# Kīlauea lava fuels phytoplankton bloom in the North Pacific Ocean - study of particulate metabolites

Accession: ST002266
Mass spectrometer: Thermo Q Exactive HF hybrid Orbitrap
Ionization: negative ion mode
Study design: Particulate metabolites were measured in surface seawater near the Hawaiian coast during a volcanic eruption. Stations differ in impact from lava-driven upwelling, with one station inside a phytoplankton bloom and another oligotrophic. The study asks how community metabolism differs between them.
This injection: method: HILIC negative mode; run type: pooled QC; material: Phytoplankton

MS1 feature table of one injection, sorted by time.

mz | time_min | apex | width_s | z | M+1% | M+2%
136.9785 | 20.20 | 5.4e4 | 10 | - | - | -
99.9247 | 20.22 | 9.2e4 | 19 | - | - | -
139.9372 | 20.22 | 7.0e4 | 14 | - | - | -
60.9667 | 20.23 | 1.1e5 | 12 | - | - | -
218.9697 | 20.25 | 1.1e5 | 44 | - | - | -
161.9792 | 20.25 | 7.6e4 | 10 | - | - | -
157.0116 | 20.25 | 7.5e4 | 26 | - | - | -
134.9853 | 20.25 | 5.4e4 | 8 | - | - | -
214.8326 | 20.26 | 1.0e5 | 90 | - | - | -
82.0287 | 20.28 | 3.0e5 | 4 | - | - | -
122.0350 | 20.28 | 2.9e5 | 5 | - | - | -
108.0193 | 20.28 | 2.2e5 | 7 | - | - | -
95.0239 | 20.28 | 2.2e5 | 5 | - | - | -
163.0617 | 20.28 | 2.2e5 | 5 | - | - | -
81.0447 | 20.28 | 2.1e5 | 5 | - | - | -
104.9852 | 20.28 | 2.1e5 | 87 | - | - | -
105.0447 | 20.28 | 1.8e5 | 17 | - | - | -
107.0241 | 20.28 | 1.7e5 | 7 | - | - | -
159.0669 | 20.28 | 1.7e5 | 9 | - | - | -
115.0390 | 20.28 | 1.5e5 | 46 | - | - | -
82.0399 | 20.28 | 1.5e5 | 6 | - | - | -
123.0554 | 20.28 | 1.3e5 | 6 | - | - | -
150.0666 | 20.28 | 1.2e5 | 6 | - | - | -
87.0076 | 20.28 | 7.5e4 | 25 | - | - | -
162.9761 | 20.31 | 1.3e5 | 20 | - | - | -
92.9588 | 20.31 | 9.7e4 | 24 | - | - | -
129.0912 | 20.31 | 8.9e4 | 14 | - | - | -
61.0270 | 20.34 | 2.2e5 | 37 | - | - | -
133.0174 | 20.34 | 6.5e4 | 14 | - | - | -
61.0026 | 20.35 | 2.7e5 | 4 | - | - | -
61.0359 | 20.35 | 1.5e5 | 24 | - | - | -
61.0170 | 20.35 | 1.4e5 | 17 | - | - | -
328.9061 | 20.35 | 7.8e4 | 5 | - | - | -
129.0547 | 20.37 | 8.0e4 | 10 | - | - | -
212.8345 | 20.40 | 7.8e4 | 6 | - | - | -
250.9631 | 20.41 | 7.6e4 | 11 | - | - | -
312.8971 | 20.43 | 8.3e4 | 8 | - | - | -
227.7062 | 20.45 | 1.3e5 | 28 | - | - | -
319.8864 | 20.45 | 5.2e4 | 8 | - | - | -
95.0239 | 20.48 | 1.3e5 | 17 | - | - | -
